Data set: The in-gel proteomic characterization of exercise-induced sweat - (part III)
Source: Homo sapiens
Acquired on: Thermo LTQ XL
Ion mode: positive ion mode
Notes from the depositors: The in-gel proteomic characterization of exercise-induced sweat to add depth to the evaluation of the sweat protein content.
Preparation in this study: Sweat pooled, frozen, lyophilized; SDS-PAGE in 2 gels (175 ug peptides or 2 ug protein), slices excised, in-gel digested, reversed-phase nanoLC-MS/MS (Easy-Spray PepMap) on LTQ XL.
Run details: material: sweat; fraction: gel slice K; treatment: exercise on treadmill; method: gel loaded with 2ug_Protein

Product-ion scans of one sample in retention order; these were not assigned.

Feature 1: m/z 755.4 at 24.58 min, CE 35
n|m/e|norm. int. (%)
1|327.1|3
2|379.4|6
3|399.2|31
4|477.3|3
5|484.4|2
6|494.4|2
7|512.3|12
8|530.4|4
9|609.4|6
10|610.5|12
11|627.4|100
12|720.5|4
13|736.4|3
14|737.4|18
15|738.5|40

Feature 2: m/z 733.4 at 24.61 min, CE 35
n|m/e|norm. int. (%)
1|226.2|11
2|234.2|4
3|244.2|49
4|245.1|26
5|262.1|53
6|318.1|3
7|342.2|13
8|357.3|18
9|359.1|23
10|360.2|8
11|377.2|100
12|445.3|3
13|462.2|17
14|472.3|12
15|473.3|4
16|489.7|3
17|490.3|29
18|587.3|3
19|619.4|3
20|698.4|7
21|715.7|18
22|716.5|56

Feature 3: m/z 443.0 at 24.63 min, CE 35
n|m/e|norm. int. (%)
1|156.0|7
2|178.1|3
3|200.0|34
4|232.1|9
5|234.2|3
6|265.1|29
7|266.1|100
8|323.0|15
9|336.1|12
10|384.3|3
11|424.3|3
12|425.5|15
13|426.1|40
14|433.6|2

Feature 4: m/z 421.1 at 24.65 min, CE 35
n|m/e|norm. int. (%)
1|178.1|2
2|210.0|100
3|402.4|2
4|403.3|13
5|404.1|34

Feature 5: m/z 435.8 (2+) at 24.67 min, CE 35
n|m/e|norm. int. (%)
1|417.1|3
2|418.2|2
3|426.2|3
4|426.8|17
5|472.4|5
6|672.6|18
7|725.5|3
8|743.6|100
9|744.6|5

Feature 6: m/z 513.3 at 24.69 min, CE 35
n|m/e|norm. int. (%)
1|155.1|9
2|175.1|32
3|186.2|4
4|255.2|8
5|268.1|35
6|311.2|37
7|326.2|8
8|339.1|50
9|342.3|4
10|356.3|13
11|357.3|4
12|366.3|4
13|381.3|6
14|416.4|7
15|435.4|4
16|451.4|6
17|453.4|32
18|461.3|5
19|478.4|8
20|479.4|21
21|495.4|53
22|496.4|100

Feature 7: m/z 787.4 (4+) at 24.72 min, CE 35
n|m/e|norm. int. (%)
1|298.2|6
2|438.1|7
3|509.3|7
4|513.4|56
5|514.5|13
6|527.3|5
7|736.9|6
8|868.4|8
9|869.1|6
10|874.1|34
11|874.8|100
12|879.3|53
13|898.1|14
14|927.4|25
15|950.9|13
16|974.1|8
17|974.9|32
18|1054.6|18
19|1055.3|32
20|1133.7|6
21|1204.9|11
22|1205.9|5

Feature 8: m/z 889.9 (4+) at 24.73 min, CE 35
n|m/e|norm. int. (%)
1|513.4|9
2|647.4|4
3|787.8|72
4|805.4|8
5|820.8|60
6|852.8|5
7|857.3|100
8|858.2|4
9|874.0|6
10|874.6|31
11|918.5|24
12|923.0|5
13|927.2|16
14|941.8|4
15|942.4|6
16|950.8|9
17|971.4|18
18|974.5|6
19|994.8|7
20|1018.5|5
21|1050.1|10
22|1093.8|6

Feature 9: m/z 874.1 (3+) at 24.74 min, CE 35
n|m/e|norm. int. (%)
1|513.4|55
2|514.5|11
3|682.9|3
4|747.1|3
5|802.5|3
6|803.1|4
7|811.8|5
8|814.5|5
9|904.3|6
10|936.6|3
11|997.1|4
12|999.6|5
13|1037.0|3
14|1046.0|18
15|1046.8|6
16|1054.9|100
17|1055.7|10
18|1104.6|6
19|1105.3|6
20|1128.6|5
21|1236.7|3
22|1364.7|4

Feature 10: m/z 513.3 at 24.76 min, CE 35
n|m/e|norm. int. (%)
1|155.0|10
2|175.1|35
3|246.2|5
4|255.2|10
5|268.1|37
6|311.2|41
7|326.2|8
8|338.4|8
9|339.2|46
10|356.2|14
11|357.2|4
12|366.2|4
13|381.3|6
14|416.3|7
15|435.4|5
16|451.4|6
17|453.3|34
18|461.4|5
19|478.5|8
20|479.4|21
21|495.5|69
22|496.4|100

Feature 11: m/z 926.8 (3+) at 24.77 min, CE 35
n|m/e|norm. int. (%)
1|513.4|35
2|514.5|7
3|814.5|2
4|868.7|13
5|874.5|100
6|890.8|3
7|983.3|2
8|999.6|2
9|1046.0|4
10|1054.6|19
11|1055.3|17
12|1076.5|2
13|1104.7|6
14|1105.4|6
15|1124.6|2
16|1125.3|7
17|1128.7|3
18|1133.6|31
19|1134.3|31
20|1190.7|3
21|1262.8|2
22|1311.5|3

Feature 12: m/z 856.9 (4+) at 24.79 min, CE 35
n|m/e|norm. int. (%)
1|513.5|10
2|647.3|3
3|783.2|7
4|787.7|100
5|788.7|2
6|805.4|6
7|874.5|20
8|879.0|9
9|898.1|12
10|927.2|20
11|950.9|15
12|972.1|2
13|974.5|10
14|1049.9|14
15|1054.6|4
16|1055.2|3
17|1133.9|2

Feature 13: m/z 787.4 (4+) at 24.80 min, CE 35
n|m/e|norm. int. (%)
1|298.2|5
2|438.3|4
3|509.3|6
4|513.4|46
5|514.4|8
6|628.6|4
7|737.0|6
8|814.6|4
9|868.7|9
10|873.2|6
11|874.6|100
12|879.2|35
13|898.2|18
14|927.2|18
15|950.9|12
16|974.7|26
17|1054.6|21
18|1055.3|19
19|1090.5|5
20|1105.3|4
21|1133.8|8
22|1205.0|10

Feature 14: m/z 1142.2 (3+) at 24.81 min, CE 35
n|m/e|norm. int. (%)
1|513.4|44
2|514.5|5
3|805.4|9
4|974.5|3
5|1044.0|10
6|1049.9|92
7|1104.9|9
8|1190.4|4
9|1262.6|4
10|1302.4|6
11|1309.0|5
12|1311.0|100
13|1317.8|28
14|1318.4|15
15|1346.5|14
16|1390.0|22
17|1425.3|6
18|1425.9|6
19|1448.3|4
20|1456.5|12
21|1457.1|74
22|1457.9|4

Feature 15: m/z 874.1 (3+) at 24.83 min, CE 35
n|m/e|norm. int. (%)
1|513.5|56
2|514.5|11
3|747.1|3
4|802.8|8
5|811.6|4
6|814.6|6
7|823.2|3
8|904.0|3
9|904.7|3
10|997.1|3
11|997.7|4
12|999.6|5
13|1036.9|3
14|1046.0|16
15|1046.8|8
16|1054.9|100
17|1055.7|12
18|1104.6|4
19|1105.2|4
20|1128.7|5
21|1236.8|3
22|1364.8|3

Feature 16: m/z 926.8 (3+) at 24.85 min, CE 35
n|m/e|norm. int. (%)
1|513.5|40
2|514.5|7
3|814.5|4
4|868.1|3
5|868.8|10
6|873.8|3
7|874.5|100
8|983.2|3
9|999.6|3
10|1046.3|4
11|1054.9|36
12|1055.8|3
13|1104.6|6
14|1105.3|7
15|1124.9|7
16|1125.9|3
17|1128.6|3
18|1133.9|62
19|1134.7|6
20|1190.4|3
21|1311.0|4
22|1695.8|2

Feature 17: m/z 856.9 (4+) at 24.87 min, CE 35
n|m/e|norm. int. (%)
1|513.4|10
2|647.4|3
3|736.9|2
4|783.3|7
5|787.7|100
6|788.7|4
7|805.5|7
8|874.5|20
9|879.1|9
10|898.1|12
11|927.1|20
12|950.8|16
13|971.8|4
14|974.5|10
15|1049.9|14
16|1054.5|4
17|1055.3|3
18|1133.8|3

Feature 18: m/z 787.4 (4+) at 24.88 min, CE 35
n|m/e|norm. int. (%)
1|298.1|6
2|438.2|5
3|509.3|6
4|513.4|48
5|514.5|8
6|737.2|5
7|868.6|6
8|869.2|4
9|873.2|7
10|874.5|100
11|879.2|36
12|898.3|17
13|927.3|19
14|950.9|13
15|974.0|4
16|974.7|26
17|1054.6|18
18|1055.2|20
19|1105.3|4
20|1134.0|8
21|1169.4|4
22|1204.9|10

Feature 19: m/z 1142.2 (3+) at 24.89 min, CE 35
n|m/e|norm. int. (%)
1|513.5|47
2|514.5|9
3|787.4|4
4|805.4|10
5|1044.1|13
6|1049.4|8
7|1050.0|100
8|1104.9|9
9|1262.5|4
10|1302.5|5
11|1310.6|48
12|1311.5|65
13|1318.0|40
14|1318.8|7
15|1346.5|14
16|1389.7|7
17|1390.4|17
18|1425.2|5
19|1425.9|6
20|1448.4|6
21|1456.6|29
22|1457.5|69

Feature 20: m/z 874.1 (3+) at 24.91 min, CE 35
n|m/e|norm. int. (%)
1|513.4|93
2|514.4|16
3|628.5|4
4|747.2|6
5|802.5|7
6|803.3|6
7|811.7|9
8|814.5|8
9|904.1|5
10|936.4|5
11|997.6|5
12|999.6|6
13|1007.5|4
14|1045.6|8
15|1046.4|35
16|1054.5|86
17|1055.3|100
18|1104.6|8
19|1105.2|8
20|1128.7|8
21|1165.6|4
22|1364.8|5

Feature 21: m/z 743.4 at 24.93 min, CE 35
n|m/e|norm. int. (%)
1|254.1|5
2|255.1|26
3|272.3|12
4|320.1|19
5|337.1|15
6|341.3|5
7|355.3|4
8|368.3|5
9|385.3|6
10|436.2|17
11|454.3|11
12|472.4|8
13|571.6|5
14|654.5|3
15|664.4|7
16|681.6|5
17|699.6|48
18|707.6|6
19|708.6|5
20|713.7|8
21|725.6|100
22|726.5|13

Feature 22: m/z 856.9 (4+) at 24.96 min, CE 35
n|m/e|norm. int. (%)
1|513.4|10
2|647.4|4
3|783.3|6
4|787.7|100
5|788.8|3
6|805.5|6
7|874.5|17
8|879.1|9
9|898.2|14
10|927.1|22
11|950.8|16
12|971.8|4
13|974.5|9
14|1017.7|2
15|1049.9|15
16|1054.6|4
17|1055.3|3

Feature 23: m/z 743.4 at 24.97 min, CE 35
n|m/e|norm. int. (%)
1|254.1|5
2|255.1|23
3|272.1|14
4|320.2|19
5|337.1|14
6|355.2|4
7|359.2|3
8|368.3|4
9|385.4|6
10|409.2|3
11|436.2|17
12|454.3|12
13|472.3|9
14|571.5|6
15|664.6|5
16|681.5|6
17|699.5|54
18|707.5|6
19|708.5|6
20|713.6|10
21|725.6|100
22|726.6|14

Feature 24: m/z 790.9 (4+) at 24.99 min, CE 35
n|m/e|norm. int. (%)
1|298.1|5
2|438.2|6
3|509.3|5
4|513.4|46
5|514.4|8
6|741.8|5
7|814.5|4
8|873.3|7
9|877.8|7
10|879.2|100
11|883.9|36
12|902.9|16
13|931.9|21
14|955.5|12
15|979.3|28
16|1061.8|34
17|1062.8|4
18|1097.4|7
19|1111.9|6
20|1141.3|6
21|1212.0|10
22|1318.1|4

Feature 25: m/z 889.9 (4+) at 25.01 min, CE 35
n|m/e|norm. int. (%)
1|513.4|10
2|647.4|4
3|787.8|76
4|805.4|9
5|816.4|4
6|820.1|4
7|820.8|58
8|852.8|5
9|857.3|100
10|874.5|36
11|898.2|5
12|918.5|26
13|927.2|15
14|942.3|9
15|950.5|4
16|951.1|7
17|971.4|16
18|974.6|6
19|995.0|8
20|1018.6|4
21|1050.1|7
22|1094.2|7

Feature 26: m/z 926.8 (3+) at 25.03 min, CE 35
n|m/e|norm. int. (%)
1|513.4|42
2|514.5|7
3|814.6|3
4|857.3|2
5|868.5|7
6|869.1|5
7|873.9|8
8|874.5|100
9|890.4|4
10|999.7|3
11|1046.3|5
12|1054.5|18
13|1055.2|20
14|1104.6|7
15|1105.4|6
16|1124.6|3
17|1125.4|8
18|1128.6|2
19|1133.6|40
20|1134.4|33
21|1262.5|2
22|1311.3|5

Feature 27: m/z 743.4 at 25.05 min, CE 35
n|m/e|norm. int. (%)
1|254.2|6
2|255.1|21
3|272.1|15
4|320.2|18
5|337.1|14
6|341.2|4
7|355.1|4
8|368.3|4
9|385.5|6
10|409.3|4
11|436.2|16
12|454.3|11
13|472.4|9
14|571.6|5
15|664.5|6
16|681.5|6
17|699.6|50
18|707.6|5
19|708.7|5
20|713.5|11
21|725.6|100
22|726.7|12

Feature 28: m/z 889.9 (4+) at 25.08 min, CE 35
n|m/e|norm. int. (%)
1|513.5|10
2|647.4|4
3|787.8|83
4|805.4|9
5|816.3|5
6|820.8|65
7|852.9|5
8|856.7|4
9|857.3|100
10|874.5|37
11|898.3|5
12|918.5|28
13|923.0|4
14|927.2|19
15|942.2|7
16|950.9|13
17|971.5|16
18|974.5|6
19|995.0|12
20|1018.5|5
21|1050.1|11
22|1094.0|8

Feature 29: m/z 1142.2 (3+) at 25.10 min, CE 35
n|m/e|norm. int. (%)
1|513.5|49
2|514.5|5
3|787.3|4
4|805.4|9
5|1043.5|4
6|1044.2|7
7|1049.8|100
8|1104.9|8
9|1190.4|4
10|1302.2|8
11|1309.0|5
12|1310.7|61
13|1311.3|47
14|1317.7|26
15|1318.3|22
16|1346.5|16
17|1390.0|23
18|1425.1|5
19|1425.9|6
20|1448.1|7
21|1456.4|17
22|1457.1|80

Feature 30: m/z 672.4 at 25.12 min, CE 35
n|m/e|norm. int. (%)
1|212.1|5
2|255.2|38
3|270.2|7
4|272.3|11
5|288.1|5
6|368.2|5
7|383.1|6
8|385.3|6
9|454.4|3
10|472.5|5
11|571.5|3
12|593.4|7
13|610.4|5
14|611.4|4
15|619.6|3
16|628.5|100
17|636.5|3
18|637.5|7
19|638.6|5
20|642.7|6
21|654.5|36
22|655.5|18

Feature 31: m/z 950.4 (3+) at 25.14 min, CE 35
n|m/e|norm. int. (%)
1|513.4|73
2|514.5|11
3|814.6|5
4|843.2|5
5|868.6|11
6|874.4|100
7|898.1|24
8|926.1|6
9|938.9|5
10|1018.6|5
11|1046.0|6
12|1054.8|39
13|1090.8|5
14|1105.0|17
15|1151.8|7
16|1160.2|13
17|1160.9|15
18|1169.0|61
19|1169.8|74
20|1190.4|7
21|1311.0|16
22|1695.8|5

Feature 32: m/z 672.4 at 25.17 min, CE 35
n|m/e|norm. int. (%)
1|212.1|4
2|255.2|38
3|270.0|9
4|272.3|14
5|288.2|3
6|368.2|4
7|383.3|4
8|385.4|4
9|454.3|3
10|472.3|5
11|571.5|3
12|593.5|5
13|610.4|6
14|611.5|5
15|619.5|3
16|628.5|100
17|636.4|3
18|637.5|9
19|638.6|3
20|642.5|6
21|654.5|35
22|655.6|17

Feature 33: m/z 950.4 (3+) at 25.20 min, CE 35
n|m/e|norm. int. (%)
1|513.4|80
2|514.4|9
3|814.5|6
4|868.7|11
5|873.8|5
6|874.5|100
7|898.1|21
8|926.1|6
9|999.5|5
10|1018.7|6
11|1046.2|5
12|1054.8|42
13|1090.0|6
14|1104.9|20
15|1128.6|6
16|1151.6|7
17|1160.0|10
18|1160.7|18
19|1161.6|8
20|1169.2|84
21|1169.9|61
22|1311.0|13

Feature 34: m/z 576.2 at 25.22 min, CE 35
n|m/e|norm. int. (%)
1|199.2|17
2|227.2|55
3|298.1|100
4|342.1|15
5|395.2|20
6|413.2|70
7|415.3|10
8|433.2|27
9|442.2|19
10|459.2|19
11|460.4|12
12|461.2|44
13|479.2|20
14|487.2|28
15|504.3|23
16|530.1|29
17|531.3|32
18|540.2|11
19|548.5|41
20|557.5|12
21|558.3|93
22|566.6|12

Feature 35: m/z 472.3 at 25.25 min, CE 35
n|m/e|norm. int. (%)
1|140.0|6
2|158.1|8
3|175.1|18
4|212.1|12
5|226.2|4
6|227.2|2
7|230.1|3
8|244.2|19
9|254.3|11
10|255.2|100
11|272.2|40
12|280.2|7
13|357.3|5
14|385.3|3
15|393.3|3
16|426.2|3
17|436.3|4
18|437.3|3
19|442.3|17
20|453.3|3
21|454.3|20
22|455.3|14

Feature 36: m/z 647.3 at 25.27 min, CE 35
n|m/e|norm. int. (%)
1|227.1|17
2|279.1|15
3|298.2|36
4|341.2|16
5|369.2|54
6|389.3|18
7|421.2|35
8|484.3|85
9|504.3|24
10|531.3|16
11|532.3|57
12|556.4|20
13|558.4|19
14|576.3|14
15|601.6|15
16|602.4|32
17|612.4|20
18|613.5|23
19|619.3|22
20|628.8|38
21|629.4|100
22|630.4|30

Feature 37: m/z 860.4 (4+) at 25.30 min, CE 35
n|m/e|norm. int. (%)
1|513.4|11
2|647.3|4
3|734.5|2
4|741.6|3
5|786.7|6
6|787.6|7
7|791.3|100
8|805.4|7
9|879.1|24
10|883.8|7
11|902.8|13
12|931.8|23
13|955.6|14
14|976.5|4
15|979.2|10
16|1054.6|14
17|1061.5|4
18|1062.2|3
19|1140.9|3
20|1176.4|2

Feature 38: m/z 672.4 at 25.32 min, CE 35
n|m/e|norm. int. (%)
1|212.2|5
2|255.2|36
3|270.3|6
4|272.2|12
5|288.2|4
6|368.2|5
7|383.2|4
8|385.4|5
9|454.4|5
10|472.4|8
11|571.5|3
12|593.4|7
13|610.4|4
14|619.4|3
15|628.4|100
16|636.5|3
17|637.5|7
18|638.5|4
19|642.6|6
20|653.9|6
21|654.6|27
22|655.5|16

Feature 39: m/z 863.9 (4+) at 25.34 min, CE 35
n|m/e|norm. int. (%)
1|513.4|13
2|783.3|4
3|787.8|47
4|793.9|14
5|794.8|100
6|805.4|4
7|846.5|5
8|883.9|10
9|888.5|8
10|898.2|6
11|907.3|5
12|927.1|4
13|930.6|5
14|936.6|13
15|950.8|5
16|960.2|15
17|974.9|3
18|981.1|6
19|984.0|11
20|1049.5|5
21|1050.1|14
22|1059.3|15

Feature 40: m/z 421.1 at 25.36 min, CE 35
n|m/e|norm. int. (%)
1|178.0|3
2|210.0|100
3|402.4|5
4|403.2|17
5|404.1|32
6|412.0|3

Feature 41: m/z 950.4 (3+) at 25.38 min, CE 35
n|m/e|norm. int. (%)
1|513.4|80
2|514.4|19
3|814.6|5
4|868.7|17
5|874.6|100
6|898.3|22
7|904.3|6
8|1046.0|6
9|1054.6|21
10|1055.3|24
11|1090.2|6
12|1104.6|10
13|1105.3|16
14|1128.6|5
15|1152.0|6
16|1160.1|7
17|1160.7|15
18|1161.5|10
19|1169.1|48
20|1169.9|100
21|1190.6|5
22|1311.0|15

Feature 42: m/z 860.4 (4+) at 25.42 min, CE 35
n|m/e|norm. int. (%)
1|513.4|12
2|514.4|2
3|647.4|3
4|741.9|2
5|786.9|6
6|787.8|6
7|790.7|6
8|791.4|100
9|792.2|3
10|805.4|6
11|806.5|2
12|879.2|23
13|884.0|9
14|902.9|13
15|931.9|21
16|955.6|18
17|976.5|4
18|978.8|3
19|979.4|8
20|1054.7|16
21|1061.9|6
22|1140.8|3

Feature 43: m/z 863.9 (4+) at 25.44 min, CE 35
n|m/e|norm. int. (%)
1|513.4|12
2|787.8|35
3|790.3|5
4|794.0|13
5|794.8|100
6|804.7|3
7|846.6|6
8|874.6|4
9|883.8|7
10|888.5|8
11|898.3|4
12|927.3|4
13|930.5|6
14|936.5|12
15|951.0|3
16|960.3|15
17|981.1|4
18|983.5|4
19|984.1|6
20|1050.0|11
21|1058.8|5
22|1059.5|10

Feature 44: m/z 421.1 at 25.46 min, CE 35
n|m/e|norm. int. (%)
1|210.0|100
2|402.3|5
3|403.1|18
4|404.1|39
5|412.6|3

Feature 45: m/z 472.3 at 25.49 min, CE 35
n|m/e|norm. int. (%)
1|140.1|6
2|157.2|2
3|158.0|8
4|175.2|16
5|212.0|12
6|226.2|4
7|230.1|3
8|244.2|19
9|255.0|100
10|272.2|37
11|280.1|6
12|324.2|2
13|357.3|6
14|385.4|2
15|393.3|2
16|425.5|2
17|426.3|4
18|436.4|4
19|437.4|2
20|442.4|16
21|454.3|22
22|455.3|12

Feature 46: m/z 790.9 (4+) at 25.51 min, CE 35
n|m/e|norm. int. (%)
1|438.1|10
2|509.4|11
3|513.4|74
4|514.6|16
5|698.7|11
6|873.7|16
7|877.9|12
8|879.1|100
9|879.8|53
10|883.6|30
11|884.2|34
12|902.7|11
13|903.3|11
14|931.8|24
15|932.4|11
16|955.7|10
17|979.1|24
18|979.7|19
19|1061.6|34
20|1062.4|34
21|1140.9|11
22|1212.4|12

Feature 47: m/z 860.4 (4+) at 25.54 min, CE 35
n|m/e|norm. int. (%)
1|513.4|12
2|647.3|3
3|786.7|7
4|787.7|5
5|790.8|18
6|791.4|100
7|805.5|6
8|879.2|22
9|883.8|9
10|902.9|12
11|927.3|3
12|931.8|21
13|950.8|3
14|955.0|6
15|955.7|11
16|976.6|4
17|979.1|6
18|979.8|2
19|1054.7|16
20|1061.5|3
21|1062.4|3
22|1140.9|2

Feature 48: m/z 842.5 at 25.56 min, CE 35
n|m/e|norm. int. (%)
1|254.1|6
2|255.2|12
3|272.2|12
4|353.2|9
5|436.2|41
6|454.3|18
7|472.4|12
8|482.3|6
9|513.5|24
10|535.3|23
11|553.3|24
12|571.5|12
13|762.0|7
14|763.3|6
15|780.6|10
16|798.6|68
17|806.6|6
18|807.6|7
19|812.5|18
20|823.5|7
21|824.6|100
22|825.7|16

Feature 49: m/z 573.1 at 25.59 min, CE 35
n|m/e|norm. int. (%)
1|178.1|6
2|210.0|100
3|212.2|3
4|255.2|8
5|256.3|7
6|272.2|3
7|369.3|3
8|383.1|6
9|404.0|6
10|421.0|5
11|459.1|23
12|475.1|3
13|529.2|2
14|536.4|3
15|537.2|2
16|538.0|5
17|542.5|4
18|553.2|3
19|554.4|33
20|555.0|20
21|555.9|67
22|563.4|4

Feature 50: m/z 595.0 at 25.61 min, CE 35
n|m/e|norm. int. (%)
1|200.0|4
2|232.0|13
3|265.2|17
4|266.1|57
5|320.2|5
6|352.1|36
7|384.2|4
8|385.4|5
9|386.2|11
10|418.1|100
11|443.2|4
12|472.3|13
13|475.1|41
14|488.2|6
15|504.3|3
16|513.1|4
17|561.2|3
18|567.4|4
19|576.4|12
20|577.3|20
21|578.1|32
22|585.3|3

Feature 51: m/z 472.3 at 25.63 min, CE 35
n|m/e|norm. int. (%)
1|140.1|9
2|157.3|3
3|158.1|7
4|175.2|21
5|210.2|3
6|212.1|16
7|226.2|4
8|230.2|3
9|244.2|20
10|254.4|13
11|255.2|100
12|272.1|42
13|280.3|7
14|357.3|5
15|385.4|3
16|426.2|3
17|436.2|4
18|437.3|4
19|442.3|21
20|453.6|6
21|454.4|23
22|455.3|13

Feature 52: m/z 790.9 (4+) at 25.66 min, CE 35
n|m/e|norm. int. (%)
1|509.3|6
2|513.5|77
3|514.5|13
4|873.7|12
5|874.5|54
6|877.9|12
7|879.2|100
8|883.8|64
9|898.1|12
10|902.9|16
11|927.0|9
12|931.9|20
13|950.9|10
14|955.6|12
15|974.5|24
16|978.9|12
17|979.5|21
18|1054.8|23
19|1061.9|32
20|1140.8|7
21|1204.8|13
22|1211.9|9

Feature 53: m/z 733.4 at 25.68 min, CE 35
n|m/e|norm. int. (%)
1|226.2|10
2|234.2|4
3|244.2|47
4|245.2|26
5|262.2|47
6|318.1|4
7|342.1|10
8|357.3|13
9|359.2|21
10|360.1|8
11|377.2|100
12|445.2|4
13|462.2|17
14|472.4|10
15|473.3|5
16|490.2|29
17|587.3|4
18|619.4|5
19|698.4|7
20|714.8|5
21|715.6|15
22|716.5|55

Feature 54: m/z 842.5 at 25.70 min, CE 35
n|m/e|norm. int. (%)
1|255.3|17
2|272.2|20
3|385.3|8
4|436.2|50
5|454.3|20
6|472.3|13
7|513.5|39
8|535.4|31
9|553.3|23
10|571.4|17
11|672.5|8
12|763.1|8
13|772.4|11
14|780.8|12
15|798.0|11
16|798.7|74
17|806.7|8
18|807.6|9
19|812.7|21
20|824.1|25
21|824.7|100
22|825.6|21

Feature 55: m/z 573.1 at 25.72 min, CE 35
n|m/e|norm. int. (%)
1|177.9|5
2|193.0|2
3|210.0|100
4|255.2|6
5|256.2|5
6|369.3|3
7|383.0|4
8|404.1|7
9|420.9|5
10|457.8|3
11|459.0|15
12|475.0|2
13|526.5|2
14|536.5|4
15|537.3|4
16|538.1|4
17|542.5|3
18|553.3|3
19|554.4|28
20|555.3|35
21|556.1|50
22|563.3|3

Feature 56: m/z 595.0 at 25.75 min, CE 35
n|m/e|norm. int. (%)
1|232.0|16
2|265.1|14
3|266.0|67
4|320.2|4
5|352.1|35
6|384.0|4
7|385.3|4
8|386.2|14
9|418.1|100
10|472.3|11
11|475.1|41
12|481.2|4
13|488.2|7
14|513.3|5
15|537.0|3
16|560.8|5
17|574.4|8
18|575.5|4
19|576.4|8
20|577.4|32
21|578.2|28
22|585.0|4

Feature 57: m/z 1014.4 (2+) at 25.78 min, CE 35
n|m/e|norm. int. (%)
1|537.4|4
2|766.0|4
3|815.5|3
4|884.8|3
5|943.6|3
6|961.4|13
7|974.3|23
8|982.9|13
9|984.1|6
10|984.7|5
11|993.3|100
12|997.3|5
13|1072.6|2
14|1201.7|2
15|1530.8|7
16|1531.9|4

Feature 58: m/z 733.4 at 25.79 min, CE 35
n|m/e|norm. int. (%)
1|226.1|9
2|234.1|6
3|244.3|53
4|245.2|25
5|262.2|54
6|318.2|6
7|339.3|3
8|342.1|11
9|357.3|17
10|359.1|25
11|360.2|7
12|377.1|100
13|462.2|17
14|472.4|14
15|473.3|5
16|490.3|30
17|587.4|5
18|619.3|4
19|688.5|3
20|698.6|7
21|715.7|20
22|716.6|60

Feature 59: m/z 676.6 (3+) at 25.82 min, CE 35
n|m/e|norm. int. (%)
1|465.0|27
2|466.3|35
3|502.4|18
4|513.3|20
5|525.2|21
6|557.9|19
7|562.0|18
8|595.6|25
9|612.1|19
10|617.9|19
11|630.5|26
12|631.9|19
13|632.6|26
14|633.8|21
15|639.3|34
16|646.4|27
17|656.2|44
18|657.5|28
19|658.2|92
20|659.2|100
21|660.3|37
22|667.2|21

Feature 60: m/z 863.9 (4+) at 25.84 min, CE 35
n|m/e|norm. int. (%)
1|513.5|11
2|787.8|6
3|789.7|3
4|790.6|6
5|794.2|17
6|794.9|100
7|796.1|3
8|805.5|3
9|883.2|3
10|883.9|22
11|888.5|7
12|903.0|3
13|907.6|10
14|931.8|5
15|936.6|18
16|955.6|3
17|960.4|14
18|981.2|4
19|983.9|8
20|1059.2|11
21|1059.8|4
22|1068.5|3

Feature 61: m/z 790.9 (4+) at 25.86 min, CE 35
n|m/e|norm. int. (%)
1|438.3|6
2|509.3|7
3|513.5|61
4|514.5|11
5|741.8|6
6|873.6|12
7|874.6|26
8|878.4|14
9|879.3|100
10|883.8|51
11|902.8|16
12|927.0|6
13|931.9|22
14|955.6|13
15|974.6|16
16|978.8|8
17|979.5|23
18|1054.8|13
19|1061.6|21
20|1062.3|19
21|1141.4|7
22|1212.1|10

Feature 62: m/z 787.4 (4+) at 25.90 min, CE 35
n|m/e|norm. int. (%)
1|298.2|7
2|438.2|6
3|509.4|7
4|513.4|49
5|514.4|10
6|737.2|6
7|868.9|10
8|873.1|6
9|874.0|11
10|874.7|100
11|879.1|28
12|879.7|17
13|898.1|12
14|898.8|6
15|926.8|5
16|927.4|18
17|951.1|15
18|974.8|30
19|1054.9|34
20|1055.8|8
21|1133.9|6
22|1205.0|10

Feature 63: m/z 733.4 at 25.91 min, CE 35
n|m/e|norm. int. (%)
1|226.2|12
2|234.2|4
3|244.2|51
4|245.2|25
5|262.2|49
6|342.1|10
7|357.3|18
8|359.1|26
9|360.2|9
10|377.1|100
11|445.4|4
12|462.2|16
13|472.4|12
14|473.3|4
15|474.4|3
16|490.2|27
17|587.3|4
18|619.5|3
19|698.5|8
20|714.6|4
21|715.7|17
22|716.5|57
